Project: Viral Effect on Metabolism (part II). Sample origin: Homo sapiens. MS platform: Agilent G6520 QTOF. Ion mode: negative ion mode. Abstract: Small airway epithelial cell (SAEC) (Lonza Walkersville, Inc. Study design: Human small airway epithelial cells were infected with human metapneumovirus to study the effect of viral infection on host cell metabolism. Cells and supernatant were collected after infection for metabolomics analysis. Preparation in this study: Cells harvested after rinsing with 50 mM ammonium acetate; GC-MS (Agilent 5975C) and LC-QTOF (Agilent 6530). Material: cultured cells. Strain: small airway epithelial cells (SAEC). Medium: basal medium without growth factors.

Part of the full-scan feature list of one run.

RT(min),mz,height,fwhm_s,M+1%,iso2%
13.77,318.261,1.0e3,89,-,-
13.79,430.973,2.5e3,12,-,-
13.81,617.406,1.1e3,8,-,-
13.81,490.284,1.0e3,9,-,-
13.81,643.429,1.0e3,10,-,-
13.82,599.376,1.4e3,37,-,-
13.84,607.383,2.8e3,80,-,-
13.84,188.938,2.8e3,72,-,-
13.84,538.957,2.7e3,10,-,-
13.84,609.354,1.9e3,78,-,-
13.84,174.955,1.3e3,51,-,-
13.86,244.906,1.2e3,50,-,-
13.86,318.147,1.0e3,49,-,-
13.87,663.349,1.3e3,57,-,-
13.87,326.852,1.2e3,13,-,-
13.87,608.378,1.1e3,9,-,-
13.87,318.149,9.8e2,28,-,-
13.89,230.994,1.6e3,15,-,-
13.89,391.247,1.5e3,61,-,-
13.91,380.975,1.8e3,25,-,-
13.91,530.306,1.2e3,22,-,-
13.91,529.290,9.9e2,8,-,-
13.92,608.383,1.1e3,50,-,-
13.94,297.106,2.7e3,11,16,-
13.94,257.113,1.5e3,9,-,-
13.94,472.259,1.1e3,21,-,-
13.96,488.962,2.1e3,16,-,-
13.96,326.850,1.3e3,43,-,-
13.96,335.063,1.2e3,10,-,-
13.97,313.080,2.6e3,14,-,-
13.97,330.982,1.5e3,20,-,-
13.97,192.069,1.3e3,77,-,-
13.97,474.272,1.2e3,34,-,-
13.99,257.115,1.3e3,13,-,-
13.99,188.902,1.2e3,42,-,-
13.99,491.275,1.0e3,8,-,-
14.01,513.288,1.4e3,78,-,-
14.01,155.946,1.0e3,66,-,-
14.01,497.273,9.8e2,16,-,-
14.01,365.110,9.8e2,73,-,-
14.02,488.286,1.5e3,15,-,-
14.02,637.345,1.1e3,20,-,-
14.04,274.103,3.1e3,12,-,-
14.04,263.038,2.1e3,58,-,-
14.04,209.069,1.5e3,48,-,-
14.04,291.104,1.4e3,10,-,-
14.04,334.143,1.3e3,75,-,-
14.04,375.180,1.2e3,49,-,-
14.06,114.926,1.5e3,34,-,-
14.07,304.169,1.8e3,75,-,-
14.07,194.940,1.3e3,54,-,-
14.09,260.881,1.8e3,71,-,-
14.09,472.250,1.2e3,26,-,-
14.09,592.330,1.1e3,43,-,-
14.11,625.395,1.1e3,46,-,-
14.12,463.282,1.9e3,39,-,-
14.12,230.993,1.5e3,27,-,-
14.12,471.259,1.1e3,11,-,-
14.14,60.994,2.2e3,75,-,-
14.14,209.068,1.5e3,5,-,-
14.14,140.941,1.3e3,73,-,-
14.14,619.332,1.1e3,24,-,-
14.14,281.248,1.0e3,78,-,-
14.16,347.211,1.4e3,61,-,-
14.16,339.035,1.2e3,18,-,-
14.17,285.097,3.3e3,45,-,-
14.17,330.983,1.7e3,19,-,-
14.17,271.016,1.4e3,27,-,-
14.17,130.994,1.1e3,60,-,-
14.17,392.241,9.8e2,32,-,-
14.19,196.994,1.5e3,67,-,-
14.19,263.104,1.1e3,42,-,-
14.21,418.253,1.4e3,38,-,-
14.22,232.923,2.2e3,58,-,-
14.22,475.299,1.8e3,74,-,-
14.22,248.043,1.2e3,7,-,-
14.22,210.914,1.2e3,37,-,-
14.24,202.054,2.6e3,74,-,-
14.24,174.059,2.4e3,77,-,-
14.24,583.345,1.3e3,56,-,-
14.24,533.257,1.1e3,32,-,-
14.26,289.116,2.2e3,12,-,-
14.26,414.253,1.5e3,80,-,-
14.27,489.279,3.0e3,66,-,-
14.27,325.019,1.5e3,75,-,-
14.27,342.824,1.4e3,47,-,-
14.31,275.106,1.4e3,23,-,-
14.31,72.970,1.2e3,59,-,-
14.32,463.277,1.9e3,16,-,-
14.32,448.266,1.6e3,70,-,-
14.34,291.101,1.9e3,50,-,-
14.34,375.181,1.1e3,13,-,-
14.36,271.021,1.4e3,13,-,-
14.36,529.284,1.1e3,30,-,-
14.37,582.369,2.0e3,78,-,-
14.37,222.888,1.6e3,41,-,-
14.37,490.286,1.1e3,31,-,-
14.39,263.041,2.0e3,10,-,-
14.39,276.854,1.7e3,44,-,-
14.39,258.039,1.6e3,10,-,-
